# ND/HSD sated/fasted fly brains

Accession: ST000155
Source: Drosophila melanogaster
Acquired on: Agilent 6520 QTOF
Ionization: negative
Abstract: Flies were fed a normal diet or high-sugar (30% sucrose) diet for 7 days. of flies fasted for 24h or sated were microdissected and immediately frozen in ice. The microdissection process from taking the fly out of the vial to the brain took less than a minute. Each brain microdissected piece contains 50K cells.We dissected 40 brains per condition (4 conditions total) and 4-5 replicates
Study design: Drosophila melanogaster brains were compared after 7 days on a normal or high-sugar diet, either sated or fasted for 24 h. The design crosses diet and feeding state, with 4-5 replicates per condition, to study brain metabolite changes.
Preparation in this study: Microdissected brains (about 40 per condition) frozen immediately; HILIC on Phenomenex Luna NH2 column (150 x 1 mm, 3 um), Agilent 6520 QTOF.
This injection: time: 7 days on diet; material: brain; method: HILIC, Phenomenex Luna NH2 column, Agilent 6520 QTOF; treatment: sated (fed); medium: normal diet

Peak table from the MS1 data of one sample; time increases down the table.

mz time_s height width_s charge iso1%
617.417 1642 9.1e2 7 - -
276.931 1643 8.5e2 41 - -
415.874 1644 2.1e3 131 - -
533.352 1644 1.1e3 8 - -
925.072 1644 1.0e3 10 - -
358.880 1644 9.3e2 99 - -
281.248 1645 1.6e3 19 - -
851.419 1645 1.6e3 11 - -
285.049 1645 1.0e3 53 - -
337.063 1645 8.4e2 26 - -
695.464 1646 2.1e3 12 1 30
671.464 1646 1.1e3 10 - -
254.907 1646 1.1e3 28 - -
265.147 1646 9.9e2 13 - -
313.903 1646 9.3e2 41 - -
929.399 1646 7.9e2 12 1 61
319.887 1646 7.8e2 17 - -
669.445 1646 7.7e2 9 - -
256.236 1646 7.1e2 15 - -
260.920 1647 1.5e3 55 - -
150.939 1647 1.1e3 19 - -
176.929 1647 1.1e3 14 - -
212.915 1647 1.0e3 79 - -
933.074 1647 8.8e2 11 3 128
801.414 1647 7.6e2 7 - -
432.834 1647 7.3e2 34 - -
457.832 1648 2.9e3 396 - -
697.481 1648 2.3e3 10 1 48
196.907 1648 1.2e3 12 - -
827.419 1648 9.1e2 10 1 66
276.879 1648 8.9e2 21 - -
852.417 1648 8.8e2 9 - -
330.982 1648 7.9e2 17 - -
416.873 1649 1.8e3 132 1 29
853.432 1649 1.5e3 11 - -
287.912 1649 1.4e3 58 - -
253.023 1649 9.5e2 17 - -
271.879 1649 7.7e2 11 - -
275.882 1649 7.4e2 19 - -
399.863 1650 1.5e3 207 - -
